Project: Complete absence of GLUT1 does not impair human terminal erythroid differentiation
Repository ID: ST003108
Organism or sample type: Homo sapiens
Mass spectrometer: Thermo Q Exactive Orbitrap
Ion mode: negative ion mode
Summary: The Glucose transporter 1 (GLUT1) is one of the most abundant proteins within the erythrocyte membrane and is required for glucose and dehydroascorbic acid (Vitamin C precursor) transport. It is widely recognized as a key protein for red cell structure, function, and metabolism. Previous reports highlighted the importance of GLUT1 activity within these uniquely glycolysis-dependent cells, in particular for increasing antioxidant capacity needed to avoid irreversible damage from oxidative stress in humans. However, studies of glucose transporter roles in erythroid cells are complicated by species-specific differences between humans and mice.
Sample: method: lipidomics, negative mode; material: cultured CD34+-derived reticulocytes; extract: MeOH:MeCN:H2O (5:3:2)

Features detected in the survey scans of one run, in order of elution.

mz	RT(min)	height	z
175.9615	1.59	1.7e4	-
307.1553	1.59	1.6e4	-
227.1398	1.59	1.5e4	-
225.1602	1.59	1.4e4	-
140.0817	1.59	1.3e4	-
139.0752	1.59	1.3e4	-
370.9226	1.59	1.2e4	-
320.2230	1.60	5.5e4	-
325.1190	1.60	4.6e4	-
240.9685	1.60	3.5e4	-
347.1007	1.60	2.7e4	-
169.1224	1.60	2.3e4	-
141.0545	1.60	2.0e4	-
135.8935	1.60	1.8e4	-
313.1501	1.60	1.7e4	-
745.1378	1.60	1.7e4	-
461.1155	1.60	1.5e4	-
198.0877	1.60	1.3e4	-
218.0059	1.61	1.0e5	-
271.1914	1.61	4.7e4	-
234.1246	1.61	2.2e4	-
204.0258	1.61	1.9e4	-
161.0710	1.61	1.8e4	-
224.1402	1.61	1.7e4	-
192.0658	1.61	1.6e4	-
288.1813	1.61	1.4e4	-
134.0347	1.61	1.1e4	-
227.1648	1.61	1.0e5	-
164.0819	1.61	5.0e4	-
513.3065	1.61	3.9e4	-
497.2911	1.61	2.3e4	-
505.9879	1.61	2.1e4	-
215.1647	1.61	1.9e4	-
346.0553	1.61	1.7e4	-
1115.2108	1.61	1.6e4	-
210.1243	1.61	1.6e4	-
188.0822	1.61	1.6e4	-
167.0896	1.61	1.3e4	-
866.5385	1.62	6.5e4	1
309.1525	1.62	4.4e4	-
277.1332	1.62	2.9e4	-
170.0813	1.62	2.3e4	-
1028.1564	1.62	1.8e4	-
197.0811	1.62	1.6e4	-
162.9388	1.62	1.6e4	-
815.1776	1.62	1.4e4	-
205.0863	1.62	1.3e4	-
251.1282	1.62	1.1e4	-
183.1382	1.62	5.3e4	-
157.0346	1.62	3.1e4	-
393.2282	1.62	2.7e4	-
193.0975	1.62	2.5e4	-
229.1805	1.62	2.4e4	-
177.1024	1.62	2.0e4	-
277.2185	1.62	1.5e4	-
319.1910	1.62	1.5e4	-
162.0662	1.62	1.5e4	-
131.0601	1.62	1.4e4	-
162.0186	1.62	1.3e4	-
210.9493	1.62	1.2e4	-
418.9734	1.63	8.5e4	-
375.2174	1.63	5.3e4	-
278.1999	1.63	4.2e4	-
462.9631	1.63	3.9e4	-
281.1428	1.63	3.6e4	-
203.0287	1.63	3.5e4	-
373.2497	1.63	3.3e4	-
194.0928	1.63	1.8e4	-
1010.8636	1.63	1.3e4	-
345.2071	1.64	6.1e4	-
392.9768	1.64	5.1e4	-
283.1544	1.64	4.6e4	-
438.2132	1.64	4.2e4	-
279.1604	1.64	3.9e4	-
179.0704	1.64	2.1e4	-
208.1086	1.64	1.7e4	-
218.8761	1.64	1.6e4	-
278.1966	1.65	2.6e4	-
893.1557	1.65	1.8e4	-
166.0394	1.65	1.5e4	-
817.1564	1.65	1.4e4	-
242.0050	1.65	1.3e4	-
230.9770	1.65	1.3e4	-
315.0757	1.65	1.2e4	-
207.1383	1.65	3.9e4	-
515.3041	1.65	2.3e4	-
210.1130	1.65	1.7e4	-
1116.2112	1.65	1.6e4	-
242.1397	1.65	1.1e4	-
451.3065	1.66	6.0e4	-
381.2281	1.66	3.1e4	-
367.2124	1.66	2.9e4	-
162.0478	1.66	1.7e4	-
201.0151	1.66	1.3e4	-
197.8515	1.66	1.2e4	-
216.9916	1.66	1.2e4	-
146.0811	1.67	1.2e4	-
313.1811	1.68	9.8e4	-
154.0499	1.68	1.8e4	-
277.3134	1.68	1.6e4	-
153.0909	1.68	1.6e4	-
126.0547	1.69	1.8e4	-
359.0148	1.69	1.7e4	-
201.1489	1.69	1.5e4	-
239.1650	1.69	1.3e4	-
396.0634	1.70	1.4e5	-
335.2227	1.70	6.9e4	1
394.4188	1.70	5.7e4	-
207.1133	1.70	3.2e4	-
594.3409	1.70	3.1e4	-
249.1858	1.70	2.9e4	-
256.1998	1.70	2.7e4	-
131.0701	1.70	2.3e4	-
155.1067	1.70	2.2e4	-
148.0505	1.70	2.2e4	-
305.1754	1.70	2.1e4	-
150.0549	1.70	2.1e4	-
149.0597	1.70	2.0e4	-
132.0554	1.70	2.0e4	-
147.0552	1.70	1.9e4	-
307.0781	1.70	1.9e4	-
150.0008	1.70	1.6e4	-
253.1442	1.70	1.6e4	-
223.0193	1.70	1.4e4	-
160.0968	1.70	1.2e4	-
224.1287	1.70	1.2e4	-
241.1557	1.70	1.2e4	-
223.1084	1.70	1.2e4	-
341.2809	1.71	1.3e5	-
135.0649	1.71	1.1e5	-
236.1050	1.71	1.1e5	-
493.2214	1.71	1.0e5	-
512.1822	1.71	9.3e4	-
485.2759	1.71	7.6e4	-
221.1542	1.71	7.5e4	-
511.1840	1.71	7.2e4	-
357.3124	1.71	6.5e4	-
516.2438	1.71	5.0e4	-
487.2546	1.71	4.0e4	-
135.0439	1.71	3.5e4	-
176.0820	1.71	3.1e4	-
159.9382	1.71	2.6e4	-
174.1125	1.71	2.6e4	-
171.1129	1.71	2.5e4	-
875.1452	1.71	2.5e4	-
165.1023	1.71	2.5e4	-
211.1446	1.71	2.3e4	-
219.0067	1.71	2.3e4	-
220.1087	1.71	2.3e4	-
225.1241	1.71	2.3e4	-
1178.1768	1.71	2.2e4	-
152.0818	1.71	2.1e4	-
224.1404	1.71	2.1e4	-
174.9537	1.71	2.1e4	-
154.0974	1.71	1.9e4	-
199.1081	1.71	1.8e4	-
745.1388	1.71	1.7e4	-
205.0975	1.71	1.7e4	-
373.0456	1.71	1.7e4	-
192.9807	1.71	1.7e4	-
133.0394	1.71	1.7e4	-
511.2331	1.71	1.6e4	-
519.2594	1.71	1.6e4	-
288.1817	1.71	1.5e4	-
370.9230	1.71	1.5e4	-
144.0443	1.71	1.3e4	-
229.1084	1.71	1.2e4	-
208.9496	1.72	4.7e4	-
283.1372	1.72	4.0e4	-
159.1016	1.72	3.4e4	-
271.9405	1.72	2.9e4	-
236.1401	1.72	2.6e4	-
156.1019	1.72	1.9e4	-
309.2072	1.72	1.9e4	-
238.9479	1.72	1.8e4	-
141.0522	1.72	1.3e4	-
205.1087	1.72	1.2e4	-
162.0186	1.72	1.2e4	-
159.0653	1.72	1.1e4	-
456.2240	1.73	1.1e5	-
289.1297	1.73	5.8e4	-
337.2023	1.73	3.9e4	-
411.2385	1.73	3.1e4	-
237.9778	1.73	1.8e4	-
203.9994	1.73	1.6e4	-
1177.1782	1.73	1.5e4	-
250.1195	1.73	1.3e4	-
309.1456	1.74	2.9e4	-
177.0912	1.74	1.4e4	-
1086.1279	1.74	1.2e4	-
197.0813	1.74	1.1e4	-
277.1451	1.74	4.6e4	-
224.0315	1.74	1.2e4	-
162.0479	1.74	1.1e4	-
855.0346	1.75	4.2e4	1
621.3103	1.75	3.1e4	-
337.2387	1.75	2.7e4	-
409.2595	1.75	1.8e4	-
209.0926	1.75	1.7e4	-
298.0462	1.75	1.5e4	-
